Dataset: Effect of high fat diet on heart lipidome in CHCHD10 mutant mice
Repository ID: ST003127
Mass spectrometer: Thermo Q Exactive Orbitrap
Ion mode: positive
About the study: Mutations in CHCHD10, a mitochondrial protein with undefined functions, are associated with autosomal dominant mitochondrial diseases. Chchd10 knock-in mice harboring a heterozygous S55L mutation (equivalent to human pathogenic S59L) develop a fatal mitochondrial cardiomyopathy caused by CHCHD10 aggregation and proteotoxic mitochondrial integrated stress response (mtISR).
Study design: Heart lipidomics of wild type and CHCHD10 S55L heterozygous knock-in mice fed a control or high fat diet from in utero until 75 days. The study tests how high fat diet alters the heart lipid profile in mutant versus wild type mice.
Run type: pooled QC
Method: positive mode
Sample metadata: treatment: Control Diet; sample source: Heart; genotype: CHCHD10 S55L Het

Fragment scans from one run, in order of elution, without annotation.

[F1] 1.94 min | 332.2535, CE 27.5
intense: m/z 104.1068, 185.9594
moderate: m/z 159.0274, 201.9333

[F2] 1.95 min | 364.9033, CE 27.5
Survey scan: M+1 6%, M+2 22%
intense: m/z 201.9334
moderate: m/z 162.1122, 204.1227

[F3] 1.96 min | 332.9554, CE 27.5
intense: m/z 104.1068, 185.9595
moderate: m/z 105.1102, 159.0275, 169.9855, 170.0323, 201.9333

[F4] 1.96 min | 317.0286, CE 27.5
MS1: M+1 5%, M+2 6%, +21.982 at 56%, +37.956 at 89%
intense: m/z 169.9856, 170.0323, 185.9595
moderate: m/z 136.0479, 152.0218, 154.0585, 200.0681

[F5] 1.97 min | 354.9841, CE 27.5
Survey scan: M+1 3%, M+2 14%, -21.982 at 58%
intense: m/z 185.9595, 192.0140, 207.9888
moderate: m/z 149.9926, 165.9664, 201.9334

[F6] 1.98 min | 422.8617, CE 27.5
intense: m/z 136.0480, 154.0585, 201.9333
moderate: m/z 112.8955, 159.0275, 185.9595, 192.0142
faint: m/z 155.0629, 169.9855, 207.9880, 325.1184

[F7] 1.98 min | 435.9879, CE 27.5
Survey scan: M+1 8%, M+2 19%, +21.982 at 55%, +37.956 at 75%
intense: m/z 185.9595

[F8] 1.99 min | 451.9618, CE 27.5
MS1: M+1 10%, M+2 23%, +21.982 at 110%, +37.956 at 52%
intense: m/z 201.9333

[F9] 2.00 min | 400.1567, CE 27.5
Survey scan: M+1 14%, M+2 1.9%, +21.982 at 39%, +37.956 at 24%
intense: m/z 132.0766
moderate: m/z 90.0549, 148.0037

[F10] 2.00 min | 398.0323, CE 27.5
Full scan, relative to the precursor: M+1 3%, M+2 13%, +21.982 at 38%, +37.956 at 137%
intense: m/z 148.0037

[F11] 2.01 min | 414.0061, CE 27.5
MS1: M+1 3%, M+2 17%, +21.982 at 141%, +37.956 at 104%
intense: m/z 163.9776

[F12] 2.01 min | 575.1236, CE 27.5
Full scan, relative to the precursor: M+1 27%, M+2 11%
intense: m/z 307.0434
moderate: m/z 175.0015, 201.9335

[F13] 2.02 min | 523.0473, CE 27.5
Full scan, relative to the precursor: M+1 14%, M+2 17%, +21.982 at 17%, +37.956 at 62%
intense: m/z 148.0036
moderate: m/z 148.0602, 273.0180

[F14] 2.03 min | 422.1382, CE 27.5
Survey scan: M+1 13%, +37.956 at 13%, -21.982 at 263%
intense: m/z 136.0480, 154.0585
moderate: m/z 159.0275, 169.9856, 201.9334, 291.0691
faint: m/z 170.0323, 171.9809

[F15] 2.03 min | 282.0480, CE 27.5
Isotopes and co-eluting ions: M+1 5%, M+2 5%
intense: m/z 150.0773, 282.0481
moderate: m/z 112.8957, 207.9880, 222.0390, 240.0497
faint: m/z 223.0222

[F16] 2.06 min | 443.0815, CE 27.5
intense: m/z 175.0014, 307.0434
moderate: m/z 170.0322, 175.1188, 185.9593
faint: m/z 169.9851, 174.8954, 201.9328

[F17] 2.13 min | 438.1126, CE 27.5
intense: m/z 170.0324
moderate: m/z 152.0217, 159.0276, 169.9857, 185.9596, 187.9568, 201.9337, 307.0436, 395.4114
faint: m/z 89.0597, 133.0857

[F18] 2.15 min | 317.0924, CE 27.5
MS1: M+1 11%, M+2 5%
intense: m/z 169.9857, 170.0323, 185.9594, 196.1692, 254.1564, 300.1628, 317.0926
moderate: m/z 237.1309, 271.1831, 272.1672
faint: m/z 132.0108, 154.0585, 177.1270, 211.1143, 228.1408, 276.0508

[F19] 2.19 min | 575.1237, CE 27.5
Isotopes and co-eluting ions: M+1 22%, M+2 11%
intense: m/z 307.0434
moderate: m/z 175.0014, 187.1327

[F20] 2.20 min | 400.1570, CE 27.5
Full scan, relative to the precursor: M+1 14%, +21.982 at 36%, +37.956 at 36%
intense: m/z 132.0766
moderate: m/z 90.0549

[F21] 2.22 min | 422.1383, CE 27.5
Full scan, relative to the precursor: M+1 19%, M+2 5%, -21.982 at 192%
intense: m/z 136.0480, 154.0585
moderate: m/z 102.1275, 159.0275, 201.9328, 291.0712
faint: m/z 97.0282

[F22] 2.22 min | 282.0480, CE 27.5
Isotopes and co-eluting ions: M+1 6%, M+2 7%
intense: m/z 150.0772
moderate: m/z 222.0405, 240.0495, 282.0481
faint: m/z 194.0440

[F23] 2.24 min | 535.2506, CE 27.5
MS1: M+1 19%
intense: m/z 535.2507
moderate: m/z 464.2675
faint: m/z 68.9112, 184.0728, 185.9598, 527.8245

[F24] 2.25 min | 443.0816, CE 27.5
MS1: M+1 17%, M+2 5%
intense: m/z 175.0015, 175.1187, 307.0431
moderate: m/z 187.1329, 188.1355
faint: m/z 104.1067

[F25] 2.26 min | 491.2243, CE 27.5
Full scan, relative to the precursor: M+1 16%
intense: m/z 491.2234
moderate: m/z 86.0961, 132.0762, 196.8775, 201.9337, 387.4252
faint: m/z 64.9929, 113.9442, 140.1438, 212.8517

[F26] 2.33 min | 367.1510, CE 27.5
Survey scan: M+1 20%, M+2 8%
intense: m/z 201.9333, 203.9310, 251.0676, 367.1512
moderate: m/z 293.0776

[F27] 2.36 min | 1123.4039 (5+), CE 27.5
intense: m/z 51.7679, 64.8488, 64.9709, 78.3483, 137.9126, 167.0200, 190.9000, 273.5329, 309.2743, 323.7079, 361.2813, 410.9629, 559.3152, 618.1663, 773.4921, 1000.3101, 2386.0815, 2527.4929, 3269.6519, 3604.8853, 3754.8655, 5366.9546

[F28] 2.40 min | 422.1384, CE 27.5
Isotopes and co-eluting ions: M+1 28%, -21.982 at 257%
intense: m/z 136.0480, 154.0585
moderate: m/z 159.0273, 201.9332, 291.0702

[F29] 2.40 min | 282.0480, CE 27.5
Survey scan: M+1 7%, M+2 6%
intense: m/z 150.0772, 240.0500
moderate: m/z 194.0448, 222.0394, 282.0477
faint: m/z 200.2003

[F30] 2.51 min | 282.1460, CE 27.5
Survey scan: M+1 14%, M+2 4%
intense: m/z 150.0771, 222.0396, 240.0498
moderate: m/z 149.1329, 194.0444, 200.2003, 240.0843
faint: m/z 63.9851, 83.0850
